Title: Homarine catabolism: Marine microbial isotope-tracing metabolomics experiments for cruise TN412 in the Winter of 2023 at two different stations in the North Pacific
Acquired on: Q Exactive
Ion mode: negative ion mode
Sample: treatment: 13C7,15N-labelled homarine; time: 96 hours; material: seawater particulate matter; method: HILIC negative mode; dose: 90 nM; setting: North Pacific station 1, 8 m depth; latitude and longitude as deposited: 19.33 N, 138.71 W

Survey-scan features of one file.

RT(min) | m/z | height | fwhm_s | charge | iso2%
24.27 | 118.040 | 7.4e5 | 15 | - | -
24.30 | 516.333 | 4.9e5 | 35 | - | -
24.33 | 68.013 | 5.6e6 | 48 | - | -
24.33 | 109.040 | 4.3e6 | 46 | - | -
24.33 | 82.029 | 1.5e6 | 35 | - | -
24.33 | 65.997 | 1.4e6 | 34 | - | -
24.33 | 66.009 | 1.3e6 | 9 | - | -
24.33 | 97.040 | 9.5e5 | 48 | - | -
24.33 | 121.040 | 9.2e5 | 55 | - | -
24.33 | 69.008 | 8.8e5 | 52 | - | -
24.33 | 75.008 | 8.8e5 | 34 | - | -
24.33 | 145.051 | 6.2e5 | 55 | - | -
24.33 | 67.029 | 5.8e5 | 6 | - | -
24.33 | 82.040 | 5.6e5 | 46 | - | -
24.33 | 621.794 | 5.0e5 | 15 | - | -
24.34 | 409.867 | 1.6e6 | 37 | - | -
24.34 | 124.051 | 6.7e5 | 53 | - | -
24.34 | 145.983 | 5.6e5 | 17 | - | -
24.36 | 76.987 | 1.9e6 | 5 | - | -
24.36 | 495.836 | 1.6e6 | 35 | - | -
24.36 | 666.281 | 1.4e6 | 17 | - | -
24.36 | 548.817 | 1.4e6 | 16 | - | -
24.36 | 568.812 | 1.1e6 | 10 | - | -
24.36 | 420.865 | 7.7e5 | 17 | - | -
24.36 | 686.779 | 7.1e5 | 16 | - | -
24.36 | 111.055 | 6.4e5 | 18 | - | -
24.37 | 771.744 | 2.9e6 | 21 | - | -
24.37 | 507.836 | 1.0e6 | 24 | - | -
24.37 | 633.796 | 7.3e5 | 21 | - | -
24.37 | 749.762 | 6.6e5 | 20 | - | -
24.37 | 431.869 | 6.6e5 | 7 | - | -
24.39 | 96.987 | 3.4e6 | 30 | - | -
24.39 | 229.935 | 1.6e6 | 35 | - | -
24.39 | 378.886 | 1.2e6 | 24 | - | -
24.39 | 356.904 | 8.4e5 | 25 | - | -
24.39 | 655.288 | 7.4e5 | 14 | - | -
24.39 | 610.824 | 5.5e5 | 15 | - | -
24.39 | 480.854 | 5.2e5 | 25 | - | -
24.39 | 800.771 | 5.2e5 | 19 | - | -
24.40 | 80.011 | 1.7e6 | 34 | - | -
